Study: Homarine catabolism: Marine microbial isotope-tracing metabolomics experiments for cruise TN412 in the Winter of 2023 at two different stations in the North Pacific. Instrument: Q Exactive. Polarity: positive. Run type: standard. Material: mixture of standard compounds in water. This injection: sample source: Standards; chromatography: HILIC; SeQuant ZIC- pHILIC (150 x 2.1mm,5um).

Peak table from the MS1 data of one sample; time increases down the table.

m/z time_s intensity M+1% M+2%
152.082 271 1.2e5 - -
126.103 271 1.1e5 - -
163.098 271 1.0e5 - -
164.093 271 9.2e4 - -
100.051 271 7.8e4 - -
69.045 271 7.1e4 - -
149.082 271 6.7e4 - -
117.102 271 6.3e4 - -
96.056 271 5.9e4 - -
141.102 271 5.6e4 - -
108.056 271 5.5e4 - -
111.067 271 5.3e4 - -
91.051 271 4.9e4 - -
148.087 271 4.1e4 - -
365.207 271 3.7e4 - -
82.053 271 3.1e4 - -
107.061 271 3.0e4 - -
157.097 271 2.9e4 - -
128.071 272 4.3e4 - -
93.045 272 3.8e4 - -
215.088 272 3.6e4 - -
107.967 273 4.5e4 - -
112.175 274 7.7e4 - -
84.045 274 3.1e4 - -
142.123 274 2.7e4 - -
112.421 274 6.9e4 - -
122.097 274 3.2e4 - -
274.910 276 2.9e4 - -
244.264 276 2.6e4 - -
99.092 277 4.9e4 - -
210.058 277 4.2e4 - -
108.056 277 4.0e4 - -
392.288 277 3.5e4 - -
80.948 277 2.7e4 - -
228.232 278 3.8e4 - -
98.985 278 3.6e4 - -
139.087 278 2.5e4 - -
90.092 279 1.2e5 - -
381.110 279 3.5e4 - -
102.034 279 3.1e4 - -
106.053 279 3.0e4 - -
105.045 280 5.3e4 - -
166.065 280 4.0e4 - -
138.103 280 3.5e4 - -
100.040 280 3.5e4 - -
229.068 280 3.4e4 - -
157.097 280 3.3e4 - -
152.047 280 3.2e4 - -
335.979 281 6.2e4 - -
109.102 281 3.1e4 - -
104.037 282 3.2e4 - -
141.113 282 3.1e4 - -
107.061 282 2.9e4 - -
62.061 283 2.1e5 - -
70.066 283 9.0e4 - -
182.118 284 9.2e4 - -
84.081 284 3.7e4 - -
352.160 285 4.7e4 - -
121.065 286 1.2e5 - -
193.095 286 7.1e4 - -
112.421 286 4.7e4 - -
67.042 286 3.7e4 - -
139.050 286 3.6e4 - -
138.043 286 3.5e4 - -
112.025 286 3.5e4 - -
208.128 286 3.4e4 - -
98.985 286 3.2e4 - -
239.149 287 3.3e4 - -
241.060 287 3.2e4 - -
279.159 287 3.2e4 - -
294.952 288 2.0e5 - -
329.280 288 4.9e4 - -
131.070 288 4.3e4 - -
208.170 288 3.5e4 - -
384.359 288 3.1e4 - -
366.212 288 6.9e4 - -
313.144 288 3.8e4 - -
338.056 289 5.4e4 - -
164.136 289 3.2e4 - -
112.175 290 7.9e4 - -
159.028 290 4.1e4 - -
319.055 291 3.0e4 - -
383.218 292 5.6e4 - -
132.102 292 5.1e4 - -
106.053 292 3.3e4 - -
163.075 292 2.9e4 - -
137.082 293 1.4e5 - -
261.121 293 1.2e5 - -
136.087 293 9.6e4 - -
380.192 293 7.0e4 - -
149.082 293 6.3e4 - -
107.071 293 4.3e4 - -
115.076 293 4.2e4 - -
97.040 293 3.7e4 - -
112.200 293 3.7e4 - -
96.056 293 3.5e4 - -
87.045 294 2.3e5 - -
277.199 294 1.5e5 - -
236.073 294 5.2e4 - -
343.136 294 3.9e4 - -
122.097 294 3.5e4 - -
82.538 294 3.4e4 - -
260.165 294 2.6e4 - -
84.045 294 2.6e4 - -
316.188 295 8.0e4 - -
365.207 295 3.4e4 - -
234.185 296 5.4e4 - -
340.268 296 3.7e4 - -
152.047 296 3.7e4 - -
115.095 296 3.5e4 - -
142.123 296 3.5e4 - -
254.136 296 2.8e4 - -
193.002 297 3.6e4 - -
177.055 298 4.5e4 - -
69.045 298 4.4e4 - -
253.106 298 3.2e4 - -
148.087 298 3.2e4 - -
102.055 298 3.1e4 - -
399.109 298 3.1e4 - -
112.051 298 6.8e4 - -
233.076 298 3.6e4 - -
362.093 299 3.9e4 - -
84.081 299 2.8e4 - -
73.065 300 3.7e4 - -
301.551 300 3.1e4 - -
80.948 300 2.9e4 - -
94.547 300 2.8e4 - -
138.055 300 2.7e4 - -
62.061 301 2.2e5 - -
235.080 301 5.9e4 - -
207.018 301 5.4e4 - -
279.159 301 3.0e4 - -
91.042 302 3.5e4 - -
230.140 302 3.4e4 - -
385.102 303 5.3e4 - -
178.986 303 3.0e4 - -
126.066 304 5.3e4 - -
96.045 304 3.1e4 - -
166.065 304 2.8e4 - -
105.074 305 6.3e4 - -
312.112 305 6.1e4 - -
210.058 305 4.9e4 - -
226.180 305 4.6e4 - -
95.050 305 3.9e4 - -
318.166 306 6.9e4 - -
343.296 306 5.1e4 - -
172.123 306 4.9e4 - -
126.092 306 4.0e4 - -
195.996 307 5.6e4 - -
217.107 307 4.9e4 - -
82.053 308 4.7e4 - -
227.166 308 2.8e4 - -
392.288 308 5.4e4 - -
268.104 308 4.8e4 - -
98.060 308 3.5e4 - -
231.238 309 4.9e4 - -
352.161 309 4.1e4 - -
117.102 309 3.4e4 - -
144.102 310 6.5e4 - -
112.421 310 4.7e4 - -
112.025 310 4.5e4 - -
313.143 310 4.1e4 - -
173.081 312 1.1e5 - -
123.981 313 3.6e4 - -
136.145 315 1.1e5 - -
112.175 315 8.8e4 - -
112.051 315 5.8e4 - -
91.030 316 1.1e5 - -
109.051 316 9.6e4 - -
84.064 316 8.0e4 - -
135.978 316 7.0e4 - -
136.474 316 7.0e4 - -
125.108 316 6.5e4 - -
473.397 317 7.1e4 - -
227.165 317 5.2e4 - -
160.062 318 1.0e5 - -
94.041 318 6.9e4 - -
284.295 318 6.4e4 - -
152.047 318 6.1e4 - -
120.039 318 6.0e4 - -
177.055 318 4.5e4 - -
95.025 319 1.4e5 - -
383.972 319 5.3e4 - -
213.910 319 5.1e4 - -
198.185 319 4.1e4 - -
84.045 319 3.9e4 - -
135.650 319 1.0e5 - -
158.044 319 8.1e4 - -
110.097 319 7.9e4 - -
230.248 319 7.8e4 - -
374.194 319 4.9e4 - -
239.149 319 4.4e4 - -
313.176 320 9.5e4 - -
136.475 320 8.8e4 - -
399.028 320 8.6e4 - -
88.113 320 7.2e4 - -
336.326 320 5.9e4 - -
408.025 320 5.4e4 - -
107.071 320 5.0e4 - -
349.144 321 1.0e5 - -
